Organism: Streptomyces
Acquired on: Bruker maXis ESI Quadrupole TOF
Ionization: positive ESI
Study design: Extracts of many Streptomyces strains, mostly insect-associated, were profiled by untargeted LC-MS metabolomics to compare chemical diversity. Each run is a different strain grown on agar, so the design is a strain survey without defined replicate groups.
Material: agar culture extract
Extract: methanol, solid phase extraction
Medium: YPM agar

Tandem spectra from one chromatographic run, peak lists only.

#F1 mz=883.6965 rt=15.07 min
{"mz": 883.6996, "i": 100}, {"mz": 881.7022, "i": 24}, {"mz": 200.9533, "i": 4}, {"mz": 783.6935, "i": 2}, {"mz": 226.9523, "i": 2}, {"mz": 158.9669, "i": 2}

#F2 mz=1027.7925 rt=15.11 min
{"mz": 1027.7983, "i": 100}, {"mz": 1025.8033, "i": 55}, {"mz": 200.9513, "i": 7}, {"mz": 226.9527, "i": 6}, {"mz": 417.2698, "i": 4}

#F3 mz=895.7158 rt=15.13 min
{"mz": 895.7208, "i": 100}, {"mz": 784.6910, "i": 19}, {"mz": 783.6907, "i": 13}, {"mz": 226.9518, "i": 12}, {"mz": 785.6874, "i": 11}, {"mz": 786.6888, "i": 10}, {"mz": 200.9523, "i": 9}, {"mz": 158.9659, "i": 7}, {"mz": 420.8990, "i": 5}

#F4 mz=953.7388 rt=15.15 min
{"mz": 953.7437, "i": 100}, {"mz": 297.2993, "i": 2}, {"mz": 179.0022, "i": 2}, {"mz": 529.4287, "i": 2}, {"mz": 311.3110, "i": 2}, {"mz": 193.0549, "i": 2}, {"mz": 431.2799, "i": 2}, {"mz": 298.2991, "i": 1}, {"mz": 445.3339, "i": 1}, {"mz": 226.9525, "i": 1}, {"mz": 277.1457, "i": 1}, {"mz": 312.3156, "i": 1}, {"mz": 316.3076, "i": 1}, {"mz": 531.4302, "i": 1}, {"mz": 530.4321, "i": 1}, {"mz": 200.9568, "i": 1}, {"mz": 315.3070, "i": 1}, {"mz": 180.0035, "i": 1}, {"mz": 614.8570, "i": 1}, {"mz": 381.3926, "i": 1}, {"mz": 949.8235, "i": 1}, {"mz": 951.8669, "i": 1}

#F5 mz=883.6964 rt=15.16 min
{"mz": 883.7010, "i": 100}, {"mz": 881.7050, "i": 39}, {"mz": 200.9536, "i": 3}, {"mz": 546.8639, "i": 3}, {"mz": 410.8920, "i": 2}, {"mz": 237.0773, "i": 2}, {"mz": 519.3958, "i": 2}, {"mz": 783.6760, "i": 2}

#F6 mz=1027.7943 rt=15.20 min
{"mz": 1027.7985, "i": 100}, {"mz": 1025.8027, "i": 63}, {"mz": 226.9511, "i": 7}, {"mz": 200.9530, "i": 6}, {"mz": 1024.8550, "i": 6}, {"mz": 1022.8638, "i": 5}, {"mz": 158.9658, "i": 5}, {"mz": 1023.8636, "i": 5}

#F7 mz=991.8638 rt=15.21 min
{"mz": 991.8676, "i": 100}, {"mz": 226.9520, "i": 6}, {"mz": 938.8636, "i": 5}, {"mz": 200.9547, "i": 5}, {"mz": 986.2330, "i": 4}, {"mz": 939.8731, "i": 3}, {"mz": 158.9656, "i": 3}, {"mz": 179.0056, "i": 3}

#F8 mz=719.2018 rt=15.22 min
{"mz": 237.0794, "i": 100}, {"mz": 719.2042, "i": 53}, {"mz": 238.0811, "i": 31}, {"mz": 239.0770, "i": 23}, {"mz": 207.0690, "i": 14}, {"mz": 200.9543, "i": 14}, {"mz": 310.9290, "i": 9}, {"mz": 311.0970, "i": 9}, {"mz": 221.0860, "i": 6}, {"mz": 312.0979, "i": 6}, {"mz": 174.9541, "i": 6}, {"mz": 378.9154, "i": 5}, {"mz": 190.9429, "i": 5}

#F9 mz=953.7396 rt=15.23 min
{"mz": 953.7433, "i": 100}, {"mz": 179.0029, "i": 2}, {"mz": 297.2970, "i": 2}, {"mz": 951.7308, "i": 2}, {"mz": 200.9545, "i": 2}, {"mz": 529.4268, "i": 2}, {"mz": 950.8276, "i": 2}, {"mz": 311.3116, "i": 2}, {"mz": 431.2816, "i": 2}, {"mz": 530.4280, "i": 1}, {"mz": 381.3935, "i": 1}, {"mz": 193.0168, "i": 1}, {"mz": 951.8840, "i": 1}, {"mz": 226.9531, "i": 1}, {"mz": 298.2991, "i": 1}, {"mz": 315.3055, "i": 1}, {"mz": 267.0363, "i": 1}, {"mz": 445.3326, "i": 1}, {"mz": 193.0526, "i": 1}, {"mz": 447.3354, "i": 1}, {"mz": 203.1290, "i": 1}, {"mz": 312.3138, "i": 1}

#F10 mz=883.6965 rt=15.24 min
{"mz": 883.7006, "i": 100}, {"mz": 881.7036, "i": 22}, {"mz": 226.9526, "i": 3}, {"mz": 200.9529, "i": 2}, {"mz": 158.9662, "i": 2}, {"mz": 783.6979, "i": 2}

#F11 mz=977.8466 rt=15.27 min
{"mz": 977.8529, "i": 100}, {"mz": 281.0507, "i": 4}, {"mz": 937.8576, "i": 4}, {"mz": 938.8651, "i": 3}, {"mz": 221.0848, "i": 3}, {"mz": 226.9511, "i": 2}, {"mz": 355.0697, "i": 2}, {"mz": 200.9518, "i": 2}, {"mz": 207.0322, "i": 2}, {"mz": 939.8534, "i": 2}

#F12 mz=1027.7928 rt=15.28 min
{"mz": 1027.7981, "i": 100}, {"mz": 1025.8008, "i": 59}, {"mz": 226.9516, "i": 16}, {"mz": 1023.8771, "i": 6}, {"mz": 158.9653, "i": 5}, {"mz": 311.3110, "i": 4}

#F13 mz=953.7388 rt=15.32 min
{"mz": 953.7438, "i": 100}, {"mz": 297.2973, "i": 4}, {"mz": 311.3119, "i": 2}, {"mz": 298.2987, "i": 2}, {"mz": 179.0028, "i": 1}, {"mz": 226.9522, "i": 1}, {"mz": 200.9513, "i": 1}, {"mz": 445.3340, "i": 1}, {"mz": 530.4276, "i": 1}, {"mz": 432.2837, "i": 1}, {"mz": 951.7267, "i": 1}, {"mz": 237.0781, "i": 1}, {"mz": 529.4235, "i": 1}, {"mz": 699.6122, "i": 1}, {"mz": 431.2803, "i": 1}, {"mz": 446.3311, "i": 1}, {"mz": 263.0945, "i": 1}, {"mz": 949.8149, "i": 1}, {"mz": 277.1451, "i": 1}, {"mz": 519.3187, "i": 1}, {"mz": 382.3941, "i": 1}, {"mz": 698.6221, "i": 1}

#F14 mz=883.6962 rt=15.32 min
{"mz": 883.7018, "i": 100}, {"mz": 881.7042, "i": 32}, {"mz": 783.6901, "i": 3}, {"mz": 200.9515, "i": 3}, {"mz": 226.9512, "i": 3}

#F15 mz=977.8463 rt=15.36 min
{"mz": 977.8528, "i": 100}, {"mz": 355.0689, "i": 3}, {"mz": 221.0863, "i": 3}, {"mz": 938.8654, "i": 3}, {"mz": 937.8565, "i": 3}, {"mz": 429.0871, "i": 2}, {"mz": 341.0185, "i": 2}, {"mz": 281.0513, "i": 2}, {"mz": 939.8649, "i": 2}, {"mz": 226.9511, "i": 2}, {"mz": 200.9520, "i": 2}, {"mz": 940.8727, "i": 2}, {"mz": 266.9980, "i": 1}, {"mz": 415.0344, "i": 1}, {"mz": 417.2641, "i": 1}

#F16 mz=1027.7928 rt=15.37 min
{"mz": 1027.7981, "i": 100}, {"mz": 1025.7981, "i": 56}, {"mz": 226.9530, "i": 9}, {"mz": 1022.8659, "i": 4}

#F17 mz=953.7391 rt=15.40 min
{"mz": 953.7444, "i": 100}, {"mz": 200.9524, "i": 3}, {"mz": 311.3140, "i": 3}, {"mz": 297.2984, "i": 2}, {"mz": 179.0028, "i": 2}, {"mz": 226.9518, "i": 2}, {"mz": 529.4276, "i": 2}, {"mz": 298.3002, "i": 2}, {"mz": 315.3063, "i": 1}, {"mz": 445.3359, "i": 1}, {"mz": 193.0185, "i": 1}, {"mz": 530.4316, "i": 1}, {"mz": 193.0524, "i": 1}, {"mz": 316.3164, "i": 1}, {"mz": 267.0337, "i": 1}, {"mz": 263.0966, "i": 1}, {"mz": 431.2827, "i": 1}, {"mz": 951.8352, "i": 1}, {"mz": 371.3154, "i": 1}, {"mz": 277.1450, "i": 1}, {"mz": 158.9661, "i": 1}

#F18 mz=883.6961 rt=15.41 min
{"mz": 883.7009, "i": 100}, {"mz": 881.7043, "i": 29}, {"mz": 200.9534, "i": 2}, {"mz": 772.6749, "i": 2}, {"mz": 783.6868, "i": 2}, {"mz": 520.3875, "i": 2}

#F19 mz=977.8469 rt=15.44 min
{"mz": 977.8522, "i": 100}, {"mz": 226.9528, "i": 4}, {"mz": 938.8600, "i": 4}, {"mz": 937.8583, "i": 3}, {"mz": 281.0504, "i": 3}, {"mz": 355.0674, "i": 3}, {"mz": 200.9528, "i": 2}, {"mz": 207.0329, "i": 2}, {"mz": 431.2772, "i": 2}, {"mz": 341.0167, "i": 2}, {"mz": 939.8624, "i": 2}, {"mz": 221.0856, "i": 2}

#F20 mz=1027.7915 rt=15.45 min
{"mz": 1027.7977, "i": 100}, {"mz": 1025.8015, "i": 60}, {"mz": 158.9664, "i": 9}, {"mz": 200.9528, "i": 8}, {"mz": 226.9525, "i": 8}, {"mz": 381.3906, "i": 6}, {"mz": 955.3878, "i": 5}, {"mz": 1022.8465, "i": 4}, {"mz": 783.6891, "i": 4}, {"mz": 1023.8716, "i": 4}

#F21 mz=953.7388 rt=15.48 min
{"mz": 953.7437, "i": 100}, {"mz": 297.2974, "i": 3}, {"mz": 226.9534, "i": 2}, {"mz": 179.0021, "i": 2}, {"mz": 315.3054, "i": 2}, {"mz": 529.4269, "i": 2}, {"mz": 298.3020, "i": 2}, {"mz": 277.1463, "i": 2}, {"mz": 311.3133, "i": 1}, {"mz": 200.9529, "i": 1}, {"mz": 530.4305, "i": 1}, {"mz": 445.3334, "i": 1}, {"mz": 263.0947, "i": 1}, {"mz": 193.0519, "i": 1}, {"mz": 951.8232, "i": 1}, {"mz": 329.3250, "i": 1}, {"mz": 447.3382, "i": 1}, {"mz": 158.9664, "i": 1}, {"mz": 299.2976, "i": 1}, {"mz": 381.3920, "i": 1}, {"mz": 698.6138, "i": 1}, {"mz": 312.3161, "i": 1}

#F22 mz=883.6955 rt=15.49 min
{"mz": 883.7005, "i": 100}, {"mz": 881.7029, "i": 31}, {"mz": 200.9518, "i": 2}, {"mz": 772.6659, "i": 2}, {"mz": 226.9508, "i": 2}, {"mz": 237.0814, "i": 2}, {"mz": 783.6904, "i": 2}, {"mz": 158.9652, "i": 2}
